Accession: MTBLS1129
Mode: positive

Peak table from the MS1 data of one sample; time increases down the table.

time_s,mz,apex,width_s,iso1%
245,635.366,3.1e4,3,61
245,529.817,3.1e4,2,132
245,634.365,3.0e4,2,-
245,526.150,2.9e4,1,78
245,529.650,2.8e4,2,142
245,533.166,2.6e4,2,-
245,524.505,2.5e4,1,-
245,785.956,2.4e4,2,-
245,525.148,2.4e4,2,-
245,520.655,2.4e4,3,-
245,785.222,2.3e4,1,-
245,634.165,2.3e4,1,-
245,633.783,2.1e4,2,-
245,785.706,1.7e4,1,-
245,643.600,5.7e4,2,-
245,532.997,5.1e4,2,-
245,794.991,5.0e4,2,-
245,543.337,4.7e4,2,-
245,532.011,4.7e4,2,-
245,635.990,4.5e4,2,-
245,624.586,4.5e4,1,-
245,632.363,4.2e4,2,-
245,639.793,3.6e4,2,-
245,532.175,3.3e4,2,-
245,624.782,3.2e4,1,-
245,642.971,2.9e4,2,-
245,644.170,2.7e4,1,-
245,643.168,2.6e4,1,-
245,540.810,2.5e4,2,-
245,788.983,2.5e4,2,-
245,632.764,2.4e4,1,-
245,538.661,1.9e4,1,-
245,531.156,1.6e4,1,-
246,532.827,5.7e4,2,-
246,644.595,5.7e4,2,-
246,643.804,5.5e4,1,-
246,795.727,5.4e4,2,-
246,649.988,5.3e4,2,-
246,537.155,5.2e4,2,67
246,539.515,4.8e4,2,-
246,534.840,4.7e4,2,-
246,640.969,4.7e4,2,-
246,629.995,4.6e4,2,-
246,641.184,4.5e4,2,-
246,533.656,4.5e4,2,-
246,544.492,4.4e4,2,81
246,644.390,4.2e4,2,-
246,636.991,4.1e4,1,-
246,641.368,3.5e4,2,-
246,635.566,3.4e4,2,-
246,539.336,3.4e4,1,-
246,651.973,3.4e4,1,-
246,641.570,2.5e4,2,-
246,652.976,2.5e4,1,-
246,809.213,2.3e4,1,-
246,651.775,2.1e4,2,-
246,649.572,2.1e4,1,-
246,797.210,1.6e4,1,-
246,541.810,1.5e4,1,-
246,540.000,5.6e4,2,96
246,653.397,5.1e4,2,-
246,542.015,4.8e4,2,108
246,658.203,4.8e4,2,-
246,547.023,4.8e4,2,-
246,806.734,4.5e4,2,-
246,541.161,4.2e4,2,63
246,542.671,3.8e4,2,-
246,547.167,3.6e4,3,-
246,658.578,3.4e4,2,-
246,806.483,3.1e4,2,-
246,650.172,3.0e4,2,-
246,645.370,2.4e4,3,-
246,820.477,2.4e4,2,-
246,650.375,2.3e4,1,-
246,660.581,2.3e4,2,-
246,535.171,2.2e4,2,-
246,810.993,2.0e4,1,121
246,548.815,1.6e4,1,-
246,658.795,5.1e4,1,-
246,647.606,4.7e4,2,67
246,662.206,4.6e4,1,61
246,817.736,4.6e4,2,-
246,661.413,4.6e4,1,-
246,548.164,4.4e4,2,64
246,561.346,4.0e4,3,-
246,642.189,4.0e4,2,-
246,546.516,3.6e4,2,102
246,660.780,3.2e4,2,-
246,658.978,3.0e4,1,-
246,666.210,3.0e4,1,-
246,669.583,2.9e4,2,-
246,535.332,2.8e4,2,-
246,820.222,2.4e4,1,-
246,555.315,2.3e4,1,-
246,552.815,2.2e4,1,-
247,826.010,5.7e4,1,151
247,661.212,5.4e4,2,-
247,558.842,5.4e4,2,-
247,667.007,5.1e4,2,-
247,670.012,4.7e4,2,-
247,662.405,4.3e4,2,-
247,667.588,4.3e4,2,-
247,559.669,4.2e4,2,-
247,828.749,3.9e4,2,-
247,667.786,3.7e4,2,-
247,667.385,3.6e4,2,-
247,654.600,3.4e4,2,-
247,828.997,3.4e4,2,-
247,671.211,3.2e4,2,-
247,553.666,2.8e4,2,-
247,837.018,5.7e4,2,148
247,838.261,5.1e4,2,148
247,565.530,5.1e4,2,-
247,676.392,4.7e4,2,54
247,561.183,4.4e4,2,-
247,839.748,4.3e4,1,-
247,569.174,4.2e4,2,-
247,659.801,3.7e4,2,-
247,560.343,3.3e4,5,98
247,563.669,3.1e4,2,-
247,678.592,3.0e4,1,-
247,839.993,3.0e4,1,-
247,660.007,2.6e4,1,-
247,574.327,2.4e4,1,-
247,566.508,5.4e4,2,97
247,568.532,5.2e4,2,-
247,679.022,5.1e4,1,-
247,849.269,5.0e4,2,127
247,678.822,4.9e4,1,-
247,848.029,4.7e4,2,167
247,679.816,3.8e4,2,70
247,850.018,3.8e4,2,-
247,685.395,3.4e4,2,-
247,688.398,3.4e4,2,-
247,672.015,3.4e4,1,-
247,668.605,3.2e4,1,-
247,577.330,3.1e4,2,-
247,676.590,3.1e4,2,-
247,861.758,2.9e4,2,-
247,855.520,2.6e4,3,-
247,684.993,2.5e4,2,-
247,850.502,2.4e4,1,105
247,687.195,2.4e4,1,-
247,567.323,2.3e4,2,-
248,564.677,5.7e4,3,-
248,693.421,5.0e4,2,-
248,570.348,4.6e4,2,91
248,570.179,4.6e4,2,91
248,860.274,4.4e4,2,123
248,221.138,4.3e4,7,-
248,691.633,4.2e4,2,-
248,859.032,4.1e4,2,163
248,679.419,3.7e4,5,-
248,701.429,3.6e4,1,-
248,581.836,3.5e4,1,-
248,578.036,3.4e4,2,-
248,582.537,3.4e4,2,-
248,584.835,3.3e4,2,-
248,861.021,3.3e4,2,-
248,694.198,2.6e4,1,-
248,811.489,2.4e4,2,-
248,696.431,4.4e4,2,-
248,871.282,3.5e4,2,168
248,575.035,3.4e4,1,-
248,583.836,3.4e4,2,-
248,693.998,3.3e4,2,-
248,598.343,3.3e4,1,-
248,870.035,3.3e4,1,-
248,872.771,3.0e4,1,-
248,578.332,2.5e4,1,-
248,696.199,2.4e4,1,-
248,591.187,5.5e4,3,163
248,594.872,5.3e4,2,-
248,592.188,4.7e4,2,121
248,872.025,4.0e4,1,72
248,883.777,3.6e4,2,-
248,883.033,3.3e4,1,-
248,723.442,3.2e4,8,-
248,599.344,3.0e4,2,-
248,503.307,2.9e4,8,-
248,702.606,2.9e4,2,-
248,589.337,2.6e4,2,-
248,585.835,2.6e4,2,-
248,767.469,2.5e4,8,-
248,710.237,2.4e4,1,-
248,309.191,2.4e4,6,-
248,693.799,2.2e4,2,-
248,893.790,5.6e4,2,-
248,585.024,5.6e4,2,-
248,893.542,5.4e4,2,-
248,590.545,5.1e4,1,113
248,597.193,5.0e4,3,66
248,595.842,4.8e4,2,71
248,592.690,4.8e4,2,64
248,881.045,3.9e4,2,149
248,177.113,3.6e4,7,-
248,714.044,3.4e4,1,-
248,711.409,3.0e4,2,-
248,605.844,2.4e4,2,-
249,717.251,5.7e4,2,-
